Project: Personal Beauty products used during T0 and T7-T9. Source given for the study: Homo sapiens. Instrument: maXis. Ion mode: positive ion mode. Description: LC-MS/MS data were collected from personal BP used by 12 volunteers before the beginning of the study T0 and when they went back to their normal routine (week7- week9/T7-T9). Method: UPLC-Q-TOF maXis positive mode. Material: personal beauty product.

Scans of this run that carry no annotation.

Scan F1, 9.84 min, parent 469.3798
strong (>30%): 184.893 190.897 226.951 284.815 287.171 296.860 321.007 353.803 353.829 387.999 400.726 428.384 465.349 467.302

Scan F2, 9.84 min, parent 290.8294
strong (>30%): 106.068 161.060 173.095 180.075 195.932 242.891
medium (5-30%): 80.945 160.106 179.069 231.986 257.904 265.889 289.105 289.139

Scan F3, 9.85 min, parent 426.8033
strong (>30%): 80.945 90.975 97.099 145.932 226.957 242.848 252.875 272.257 278.847 335.809 359.208 378.820 402.224 425.285

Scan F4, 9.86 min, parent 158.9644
strong (>30%): 90.977 117.962 158.961
medium (5-30%): 95.556

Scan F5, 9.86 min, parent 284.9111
strong (>30%): 135.044 158.971 174.912 192.869 216.924 216.943 220.870 230.895 233.895 247.883 261.898 269.914 270.142 279.910

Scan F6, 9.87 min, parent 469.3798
strong (>30%): 90.975 98.922 158.963 184.893 190.908 216.921 232.896 240.847 242.002 270.306 334.808 382.334 467.371 467.796

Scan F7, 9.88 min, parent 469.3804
strong (>30%): 236.939 256.867 354.813 466.536 469.384
medium (5-30%): 80.947 107.962 151.097 200.958 216.921 277.839 284.815 419.823 444.271

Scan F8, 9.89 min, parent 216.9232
strong (>30%): 80.948 174.957 177.051

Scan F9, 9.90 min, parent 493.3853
strong (>30%): 493.383
medium (5-30%): 125.035 132.984 158.960 165.092 174.088 182.897 184.887 226.952 242.842 244.819 287.165 444.812 489.807

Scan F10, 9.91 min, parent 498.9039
strong (>30%): 158.960 160.967 226.951 252.894 284.812 299.847 360.755 362.924 382.758 425.919 451.368
medium (5-30%): 282.044 342.991 416.872

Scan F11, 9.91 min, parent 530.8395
strong (>30%): 226.951 227.197
medium (5-30%): 227.962 228.957 251.934 293.268 309.969 324.872 351.016 362.914 381.332 465.748 467.801 528.964

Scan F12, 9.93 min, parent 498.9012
strong (>30%): 158.964 226.952
medium (5-30%): 90.977 188.098 190.900 210.993 227.962 252.882 284.822 320.918 362.809 362.926 404.748 454.296

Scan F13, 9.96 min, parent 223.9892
strong (>30%): 140.999 143.960 161.969 184.984 200.973
medium (5-30%): 97.968 114.957 115.963 126.971 131.986 132.966 155.973 178.993 183.960

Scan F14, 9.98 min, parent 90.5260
strong (>30%): 79.018 88.024
medium (5-30%): 78.997 79.999 88.004 89.004
weak (<5%): 87.937

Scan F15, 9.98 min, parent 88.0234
strong (>30%): 74.937 76.933 78.998 79.020

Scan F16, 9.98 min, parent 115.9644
strong (>30%): 115.964
medium (5-30%): 80.043 92.970 93.946 105.038 108.964 114.022

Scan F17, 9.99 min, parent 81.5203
strong (>30%): 79.016
medium (5-30%): 78.903 79.517

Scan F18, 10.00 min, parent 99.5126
strong (>30%): 79.017 87.004 88.004 97.010 98.008
medium (5-30%): 74.939 77.016 77.998 79.000 82.996 88.024 89.004 96.010 97.029
